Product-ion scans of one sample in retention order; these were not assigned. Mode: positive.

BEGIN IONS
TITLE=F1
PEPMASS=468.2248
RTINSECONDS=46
468.2231 100
450.2143 26
306.1705 17
123.0452 8
288.1564 6
451.2149 6
84.0791 5
100.0746 5
466.2056 4
262.1490 4
124.1140 3
307.1732 3
289.1574 3
82.0638 2
END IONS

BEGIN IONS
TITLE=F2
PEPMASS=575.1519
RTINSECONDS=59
188.0708 100
205.0970 23
189.0726 11
146.0606 5
END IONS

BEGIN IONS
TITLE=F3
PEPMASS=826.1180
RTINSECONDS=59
622.0293 100
188.0704 26
205.0969 15
623.0292 15
END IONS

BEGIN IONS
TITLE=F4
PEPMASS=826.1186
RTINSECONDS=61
622.0304 100
188.0707 27
623.0359 16
205.0967 13
203.0527 3
END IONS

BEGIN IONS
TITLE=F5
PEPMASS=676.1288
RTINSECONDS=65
145.0612 100
676.1295 19
195.0097 17
264.0335 17
444.0609 16
601.1016 15
211.0723 13
236.0351 12
547.0823 12
322.0381 8
207.0131 7
146.0632 7
219.0094 7
179.0147 7
END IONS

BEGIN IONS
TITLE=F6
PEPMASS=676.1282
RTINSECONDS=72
145.0609 100
264.0331 26
547.0879 18
676.1296 16
601.0966 16
211.0719 16
195.0095 14
236.0368 11
322.0357 9
146.0629 9
179.0141 8
199.0724 8
207.0057 7
444.0604 7
END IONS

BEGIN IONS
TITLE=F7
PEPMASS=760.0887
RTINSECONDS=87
163.0389 100
231.0121 74
393.0433 40
185.0213 15
164.0414 13
232.0152 6
454.9984 5
394.0500 5
END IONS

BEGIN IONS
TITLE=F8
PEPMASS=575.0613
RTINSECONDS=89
163.0390 100
455.0016 14
145.0279 12
135.0446 9
164.0423 9
255.0182 8
237.0080 8
231.0125 7
251.0916 6
273.0289 5
158.9983 4
383.0284 4
221.0004 3
409.0020 3
END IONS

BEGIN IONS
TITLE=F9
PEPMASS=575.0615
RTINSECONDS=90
163.0380 100
233.0800 16
231.0127 15
135.0437 13
251.0912 12
454.9980 11
145.0266 9
255.0196 8
264.9857 7
427.0208 6
164.0477 6
279.0164 5
140.9860 5
273.0319 5
END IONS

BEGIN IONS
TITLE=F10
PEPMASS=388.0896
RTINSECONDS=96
163.0395 100
135.0445 18
164.0444 12
145.0282 11
237.0028 5
255.0204 4
117.0341 4
218.9932 4
273.0315 3
END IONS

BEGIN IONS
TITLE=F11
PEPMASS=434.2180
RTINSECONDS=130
434.2187 100
272.1673 42
273.1732 12
163.0382 5
166.1179 4
END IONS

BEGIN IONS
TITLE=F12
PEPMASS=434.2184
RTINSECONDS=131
434.2180 100
272.1653 58
273.1661 12
107.0462 7
314.1817 5
END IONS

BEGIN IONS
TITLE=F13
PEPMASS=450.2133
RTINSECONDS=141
288.1603 100
450.2140 46
289.1652 24
147.0435 5
123.0439 4
END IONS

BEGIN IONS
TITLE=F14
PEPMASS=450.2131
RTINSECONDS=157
288.1603 100
450.2148 35
289.1626 20
123.0457 5
286.1407 3
END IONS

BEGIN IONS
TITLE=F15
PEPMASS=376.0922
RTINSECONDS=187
269.0335 100
287.0451 98
217.0474 32
251.0237 30
288.0486 14
233.0102 11
270.0366 9
195.0667 8
185.0445 7
177.0550 5
311.0463 4
252.0214 3
85.0281 3
127.0359 3
END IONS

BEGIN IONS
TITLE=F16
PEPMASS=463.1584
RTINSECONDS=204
301.1057 100
302.1076 21
463.1562 21
177.0564 4
END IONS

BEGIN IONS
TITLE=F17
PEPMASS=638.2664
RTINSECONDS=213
120.0802 100
231.0623 57
378.1277 35
203.0684 18
233.1633 13
261.1457 12
430.1017 10
185.0550 10
232.0699 10
379.1340 9
249.0773 8
433.1125 8
463.2169 8
86.0986 7
END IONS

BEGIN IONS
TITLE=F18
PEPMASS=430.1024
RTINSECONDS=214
231.0651 100
203.0702 74
244.0209 39
347.0445 25
188.0468 17
249.0751 14
232.0684 12
329.0347 11
271.0581 10
204.0732 9
321.0280 8
219.0168 7
237.0271 6
405.0493 6
END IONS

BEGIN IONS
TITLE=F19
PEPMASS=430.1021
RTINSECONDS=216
231.0666 100
203.0702 88
271.0574 38
187.0771 24
END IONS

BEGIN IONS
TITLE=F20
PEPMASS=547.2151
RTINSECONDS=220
547.2151 100
385.1649 11
545.2009 9
384.1495 4
231.0672 4
END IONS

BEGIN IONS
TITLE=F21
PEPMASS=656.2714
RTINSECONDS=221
656.2685 100
638.2584 12
100.0749 5
123.0452 4
END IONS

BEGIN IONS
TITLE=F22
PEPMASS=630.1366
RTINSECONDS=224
303.0510 100
331.1006 71
334.0635 35
395.0300 25
304.0536 23
219.0203 20
503.0509 19
419.0285 18
377.0203 17
476.0734 15
129.0555 13
324.0227 11
325.0305 10
365.0735 10
END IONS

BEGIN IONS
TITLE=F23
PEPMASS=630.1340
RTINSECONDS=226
303.0508 100
331.1010 51
334.0630 25
395.0313 24
219.0176 19
377.0183 17
503.0515 17
419.0324 15
304.0555 14
476.0796 11
324.0263 10
129.0544 10
325.0286 9
365.0763 9
END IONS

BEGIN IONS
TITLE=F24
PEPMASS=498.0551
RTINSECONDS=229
303.0504 100
395.0286 46
377.0190 29
231.0659 27
325.0314 20
304.0533 17
203.0697 13
249.0773 10
396.0321 6
359.0078 6
378.0239 6
379.0258 4
232.0726 4
420.0321 3
END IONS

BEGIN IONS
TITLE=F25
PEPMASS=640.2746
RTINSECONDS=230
640.2748 100
434.2195 3
638.2598 3
136.1126 2
622.2651 2
624.2832 1
70.0661 1
623.2730 1
137.1133 1
272.1646 1
435.2189 1
123.0432 1
625.2837 1
303.0504 1
END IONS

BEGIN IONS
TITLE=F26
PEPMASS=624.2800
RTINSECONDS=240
622.0291 100
540.0067 10
624.2797 4
477.9892 4
558.0176 3
END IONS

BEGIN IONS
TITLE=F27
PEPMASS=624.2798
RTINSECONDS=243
622.0290 100
624.2805 71
540.0060 11
136.1112 5
477.9908 4
558.0169 4
622.2658 4
434.2188 3
END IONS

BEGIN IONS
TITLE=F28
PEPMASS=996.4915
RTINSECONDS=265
471.2086 100
472.2126 28
374.1574 12
473.2153 7
724.3570 5
324.1643 3
END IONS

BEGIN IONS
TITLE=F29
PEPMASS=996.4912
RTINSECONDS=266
471.2098 100
472.2124 23
374.1575 7
324.1593 7
724.3463 5
606.2335 4
453.1997 4
END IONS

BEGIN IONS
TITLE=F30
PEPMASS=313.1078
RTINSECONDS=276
243.0618 100
177.0547 81
145.0267 80
149.0596 35
178.0582 20
105.0346 14
117.0328 12
244.0643 11
146.0330 7
156.0780 5
179.0639 5
163.0402 4
END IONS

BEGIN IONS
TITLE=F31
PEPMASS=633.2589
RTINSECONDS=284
285.1250 100
303.1339 52
243.1154 22
286.1269 21
508.2039 15
140.0680 11
287.1378 7
571.2532 6
304.1420 5
466.2109 5
331.1257 5
510.2228 5
509.2131 5
257.1254 5
END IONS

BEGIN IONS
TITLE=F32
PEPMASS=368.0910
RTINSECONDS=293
215.0706 100
246.0366 70
187.0748 59
292.0251 43
307.0467 39
325.0598 36
311.0442 27
293.0326 24
216.0735 17
159.0796 14
289.0414 12
270.0656 12
281.0711 11
274.0163 11
END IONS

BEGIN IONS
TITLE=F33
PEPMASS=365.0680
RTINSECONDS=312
244.0202 100
235.0167 12
320.2711 11
309.0282 9
110.0707 7
201.0535 6
253.0262 6
291.0187 5
245.0233 4
321.2686 4
230.0588 4
246.0183 4
275.2503 3
END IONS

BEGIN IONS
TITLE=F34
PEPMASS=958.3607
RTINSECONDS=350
651.2810 100
652.2850 44
308.0908 32
619.2544 27
653.2881 11
591.2599 11
620.2598 10
179.0490 10
309.0923 4
233.0592 4
END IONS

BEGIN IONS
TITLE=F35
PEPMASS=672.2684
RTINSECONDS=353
672.2658 100
633.2530 30
613.2460 17
614.2603 15
512.1878 11
634.2327 5
END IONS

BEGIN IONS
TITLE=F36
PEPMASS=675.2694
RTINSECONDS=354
633.2554 100
675.2669 48
634.2591 43
672.2690 17
673.2708 11
635.2629 10
636.2666 10
573.2346 9
574.2404 4
614.2595 4
END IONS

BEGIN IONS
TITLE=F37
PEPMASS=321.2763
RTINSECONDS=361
209.1501 100
321.2764 13
210.1533 13
127.0728 6
319.2355 4
END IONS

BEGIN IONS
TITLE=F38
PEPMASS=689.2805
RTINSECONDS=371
689.2820 100
355.1159 19
658.2627 12
671.2754 9
659.2675 7
657.2557 5
253.0469 4
672.2767 4
660.2754 2
673.2755 2
557.1970 2
674.2687 2
356.1235 2
675.2671 1
END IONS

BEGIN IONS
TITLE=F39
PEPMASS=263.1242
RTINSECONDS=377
207.0654 100
189.0545 76
161.0586 20
208.0683 10
190.0582 9
163.0398 5
END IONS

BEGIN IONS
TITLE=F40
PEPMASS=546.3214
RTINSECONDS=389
399.2680 100
162.0234 37
296.2419 37
400.2714 22
314.2524 19
144.0100 12
179.0459 12
471.1835 11
356.2268 11
315.2541 10
270.2361 10
297.2327 9
471.2864 9
401.2754 8
END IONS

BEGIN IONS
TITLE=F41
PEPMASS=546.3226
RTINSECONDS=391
399.2693 100
162.0215 43
296.2422 32
314.2513 32
400.2708 31
179.0491 17
270.2262 14
297.2313 13
471.2872 13
356.2239 12
401.2690 9
315.2525 8
238.2522 6
253.2032 5
END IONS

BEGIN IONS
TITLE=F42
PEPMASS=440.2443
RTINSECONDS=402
366.2065 100
440.2445 47
350.2130 41
367.2051 22
282.2238 17
422.2358 17
351.2126 13
392.2209 13
291.2437 8
378.2981 6
322.2184 5
368.2084 5
END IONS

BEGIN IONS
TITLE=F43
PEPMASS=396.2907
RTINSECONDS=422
396.2924 100
310.2536 69
311.2564 17
87.0459 5
END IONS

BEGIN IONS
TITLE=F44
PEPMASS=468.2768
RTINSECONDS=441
394.2400 100
468.2747 52
395.2432 28
378.2448 25
450.2677 11
420.2544 10
379.2484 6
310.2502 5
451.2654 5
408.2594 4
422.2698 4
421.2618 3
END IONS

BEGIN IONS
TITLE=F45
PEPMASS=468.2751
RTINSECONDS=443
394.2381 100
468.2757 36
395.2417 27
378.2429 26
450.2625 14
420.2543 14
310.2530 9
379.2495 7
350.2499 7
451.2696 5
422.2702 5
END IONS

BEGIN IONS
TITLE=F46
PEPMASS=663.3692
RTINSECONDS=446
663.3729 100
622.0277 20
491.2610 14
413.1809 6
492.2669 5
660.3034 5
121.1017 5
END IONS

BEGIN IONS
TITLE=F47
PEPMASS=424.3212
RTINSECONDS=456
424.3220 100
310.2544 38
311.2559 11
324.3284 2
168.0814 2
END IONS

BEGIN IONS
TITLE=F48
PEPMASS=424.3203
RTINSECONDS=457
424.3222 100
310.2533 35
311.2570 12
324.3280 10
338.2879 3
313.2773 2
228.0876 2
422.3050 2
END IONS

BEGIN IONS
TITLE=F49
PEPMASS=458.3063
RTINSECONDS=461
458.3063 100
310.2535 23
311.2557 6
107.0487 4
131.0498 3
103.0527 3
312.2576 1
310.1880 1
149.0603 1
79.0528 1
END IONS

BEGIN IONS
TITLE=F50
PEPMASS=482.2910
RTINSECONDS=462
408.2542 100
482.2913 58
392.2603 29
409.2567 24
464.2805 16
434.2688 9
324.2698 8
393.2627 7
436.2775 5
410.2626 5
364.2621 4
465.2880 3
422.2659 3
END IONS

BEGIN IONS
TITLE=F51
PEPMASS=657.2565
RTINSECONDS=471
597.2344 100
598.2374 56
569.2399 30
657.2556 27
599.2355 26
570.2438 15
629.2585 10
571.2399 8
600.2351 6
630.2607 6
END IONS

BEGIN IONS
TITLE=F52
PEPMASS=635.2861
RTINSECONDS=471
635.2875 100
575.2698 33
607.2550 25
576.2672 15
547.2637 7
608.2601 7
184.0720 5
603.2685 4
577.2698 4
589.2449 3
475.2148 3
534.2186 3
487.2261 3
548.2834 2
END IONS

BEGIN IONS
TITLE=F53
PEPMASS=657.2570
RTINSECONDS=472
597.2357 100
598.2384 53
569.2402 32
654.3016 30
599.2343 27
657.2579 23
570.2449 23
571.2454 10
655.3019 9
630.2571 7
629.2612 7
594.2800 7
600.2287 7
639.2764 5
END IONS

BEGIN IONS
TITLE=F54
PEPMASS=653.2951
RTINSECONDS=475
653.2961 100
593.2718 22
637.2961 14
639.2791 10
638.2702 7
594.2810 7
619.2767 6
597.2396 6
561.2829 5
END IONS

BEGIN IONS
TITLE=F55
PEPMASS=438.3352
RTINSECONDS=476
438.3380 100
324.2699 34
313.2769 10
325.2693 8
98.9822 2
155.0072 2
END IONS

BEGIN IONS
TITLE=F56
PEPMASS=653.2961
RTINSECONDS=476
653.2968 100
637.2993 35
593.2754 24
638.2883 14
564.2706 10
594.2813 10
619.2943 9
436.2614 7
639.2799 7
623.2574 7
561.2883 5
605.2764 5
635.2957 5
575.2636 5
END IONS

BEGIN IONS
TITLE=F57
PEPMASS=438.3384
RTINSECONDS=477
438.3384 100
324.2701 18
325.2750 5
313.2750 3
155.0089 2
END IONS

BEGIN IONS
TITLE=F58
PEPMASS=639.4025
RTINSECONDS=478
639.4026 100
581.3591 24
465.3648 20
621.3840 12
547.3412 7
582.3572 7
563.3597 5
END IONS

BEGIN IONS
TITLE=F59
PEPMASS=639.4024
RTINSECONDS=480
639.4020 100
581.3604 22
465.3554 20
582.3672 15
563.3538 13
621.3932 9
622.4009 8
564.3323 7
583.3659 7
END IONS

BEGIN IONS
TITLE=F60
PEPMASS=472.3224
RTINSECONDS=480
472.3220 100
324.2681 22
325.2712 4
103.0542 2
131.0469 2
END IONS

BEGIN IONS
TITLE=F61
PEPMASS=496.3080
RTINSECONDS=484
422.2701 100
496.3068 50
423.2740 34
406.2740 26
494.5643 18
478.2954 14
407.2813 10
448.2845 9
338.2869 8
479.2980 6
450.2966 6
424.2782 5
449.2860 4
378.2768 4
END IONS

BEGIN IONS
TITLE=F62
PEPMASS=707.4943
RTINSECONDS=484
707.4921 100
704.5535 2
END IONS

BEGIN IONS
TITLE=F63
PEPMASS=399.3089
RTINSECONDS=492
399.3085 100
175.0157 19
231.0775 10
335.1891 4
END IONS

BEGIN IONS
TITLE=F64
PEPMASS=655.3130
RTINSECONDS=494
637.3026 100
638.3036 35
564.2723 32
619.2958 29
561.2883 24
605.2772 21
653.2559 13
565.2750 13
563.2668 13
513.4182 11
606.2696 11
597.3539 11
577.2822 11
637.2454 10
END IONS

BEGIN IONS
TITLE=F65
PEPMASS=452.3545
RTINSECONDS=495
452.3523 100
338.2850 26
339.2843 8
END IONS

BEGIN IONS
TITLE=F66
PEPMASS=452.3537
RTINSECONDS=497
452.3520 100
338.2845 13
339.2897 6
END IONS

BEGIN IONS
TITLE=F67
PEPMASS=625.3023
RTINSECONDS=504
622.0290 100
625.3022 28
623.0318 27
622.3123 14
540.0064 12
552.2715 8
477.9878 5
558.0163 4
565.2822 4
562.2880 3
475.9926 3
553.2756 3
END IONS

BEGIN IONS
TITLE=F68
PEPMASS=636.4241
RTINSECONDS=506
495.4062 100
633.4528 37
496.4066 32
634.4639 20
239.2383 7
618.4130 6
183.1416 6
137.1312 6
165.1279 5
497.4133 5
226.1800 4
313.2735 4
109.0587 4
581.3618 4
END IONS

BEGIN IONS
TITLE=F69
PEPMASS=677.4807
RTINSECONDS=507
677.4807 100
184.0736 35
185.0785 3
END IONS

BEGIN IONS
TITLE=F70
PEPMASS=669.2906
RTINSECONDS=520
669.2915 100
627.2828 23
267.1494 22
637.2676 17
626.2771 16
321.1602 14
638.2664 12
622.0327 11
566.2544 11
609.2728 10
525.4142 8
268.1532 8
225.1351 7
581.2747 7
END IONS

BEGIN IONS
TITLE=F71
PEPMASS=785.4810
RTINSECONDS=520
785.4795 100
184.0744 50
277.1774 36
613.4468 36
645.4755 26
614.4480 17
646.4817 11
647.4704 7
491.2620 7
754.4590 5
615.4501 5
535.2874 4
351.2198 4
185.0757 4
END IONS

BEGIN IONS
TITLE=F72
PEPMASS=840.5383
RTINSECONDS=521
184.0734 100
840.5365 21
785.4829 9
185.0771 5
577.5198 5
END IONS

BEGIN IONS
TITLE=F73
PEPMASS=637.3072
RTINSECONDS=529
581.2451 100
552.2728 52
637.3002 36
525.1809 34
337.0260 24
582.2546 24
393.0879 23
581.3613 14
553.2762 14
561.2244 12
147.1182 10
526.1912 10
551.2648 8
607.2474 8
END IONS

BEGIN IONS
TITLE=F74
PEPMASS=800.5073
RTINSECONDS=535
613.4468 100
277.1802 86
659.4877 56
614.4501 45
660.4924 26
278.1839 14
754.4660 14
249.1846 12
615.4536 12
800.5065 9
137.0589 9
320.2214 8
755.4637 7
295.1923 6
END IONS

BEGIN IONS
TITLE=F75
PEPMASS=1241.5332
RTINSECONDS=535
621.2706 100
643.2507 45
622.2720 39
623.4081 32
644.2546 20
624.4204 11
623.2804 10
645.2591 6
623.3519 5
593.2690 4
END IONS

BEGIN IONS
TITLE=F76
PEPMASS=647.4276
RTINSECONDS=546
521.4226 100
522.4222 34
167.1422 11
149.1318 11
337.2761 10
241.1799 9
263.2364 7
259.1942 6
523.4280 5
183.0432 5
END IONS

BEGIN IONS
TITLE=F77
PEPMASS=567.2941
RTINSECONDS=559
567.2971 100
221.1488 13
524.4487 11
337.1068 9
203.1437 7
246.1087 6
564.4415 6
477.2664 6
525.4460 6
187.1472 5
199.1504 5
310.3089 5
539.2629 5
209.1312 4
END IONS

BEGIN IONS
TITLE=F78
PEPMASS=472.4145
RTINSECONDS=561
472.4155 100
372.3654 11
373.3625 3
360.3711 2
END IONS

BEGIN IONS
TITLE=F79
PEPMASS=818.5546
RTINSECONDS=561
184.0732 100
818.5538 28
185.0773 5
END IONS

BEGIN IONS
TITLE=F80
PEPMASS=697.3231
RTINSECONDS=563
697.3219 100
651.2822 74
652.2839 26
653.2871 7
623.2840 7
650.2949 6
619.2601 6
591.2562 6
267.1490 5
665.3061 5
592.2625 4
349.1884 4
669.2845 4
596.2621 4
END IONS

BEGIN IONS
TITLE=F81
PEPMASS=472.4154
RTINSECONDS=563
472.4153 100
372.3634 15
373.3667 4
END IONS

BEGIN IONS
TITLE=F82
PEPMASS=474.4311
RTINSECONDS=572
472.4162 100
474.4308 97
374.3811 9
END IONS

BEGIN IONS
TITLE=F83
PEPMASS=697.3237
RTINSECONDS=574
697.3229 100
651.2833 68
652.2836 30
653.2881 9
592.2624 5
591.2582 5
695.3823 5
623.2949 4
668.2814 4
619.2557 4
665.3093 4
267.1470 3
695.4619 3
581.2796 3
END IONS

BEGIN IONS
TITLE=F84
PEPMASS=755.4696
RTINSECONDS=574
755.4706 100
184.0732 37
477.2486 11
491.2624 9
519.2924 5
505.2774 5
492.2658 3
335.2532 3
478.2465 2
520.2972 2
185.0748 2
753.3612 1
277.1833 1
479.3060 1
END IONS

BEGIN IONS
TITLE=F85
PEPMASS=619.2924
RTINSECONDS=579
561.2874 100
619.2920 60
562.2894 41
540.0064 41
593.2769 17
558.0162 14
477.9929 12
559.2700 7
393.9721 7
475.9960 7
461.2317 7
455.9922 6
413.9801 5
460.2278 5
END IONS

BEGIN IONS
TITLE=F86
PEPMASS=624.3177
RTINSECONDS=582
621.3099 100
622.3128 66
561.2883 29
562.2912 12
593.2789 5
END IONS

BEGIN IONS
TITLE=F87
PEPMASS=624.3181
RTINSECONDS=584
621.3079 100
622.3107 51
561.2869 26
622.0293 14
562.2900 11
593.2775 4
END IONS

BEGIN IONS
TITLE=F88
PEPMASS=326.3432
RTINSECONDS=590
326.3413 100
284.2948 21
324.3222 4
74.0580 4
251.9113 3
END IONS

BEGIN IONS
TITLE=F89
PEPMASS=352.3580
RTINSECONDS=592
352.3586 100
100.0746 22
83.0725 7
310.3513 4
110.0955 4
END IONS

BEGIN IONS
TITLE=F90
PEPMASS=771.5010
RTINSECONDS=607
771.4987 100
184.0746 54
769.4906 25
491.2613 17
597.4922 17
195.0058 10
519.2902 10
175.1320 9
277.1823 9
389.2527 9
505.3298 8
599.4853 8
621.4160 7
186.1244 7
END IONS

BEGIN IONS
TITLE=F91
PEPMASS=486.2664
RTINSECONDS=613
313.2714 100
225.0427 76
188.9702 64
189.0020 53
185.0080 48
335.1479 43
174.9938 43
190.9991 42
127.0377 40
229.0381 39
211.0233 36
176.9842 35
205.0164 35
279.0888 35
END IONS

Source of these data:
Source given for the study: food metagenome
Instrument: maXis
Preparation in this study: Standard ethanol extraction; C18 reversed-phase UHPLC; Bruker maXis Impact QTOF, positive polarity data-dependent LC-MS/MS.
Run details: extract: ethanol; method: dilution 1x; treatment: raw; material: cilantro
Data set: GFOP - Food - Plate16 fruit/veg
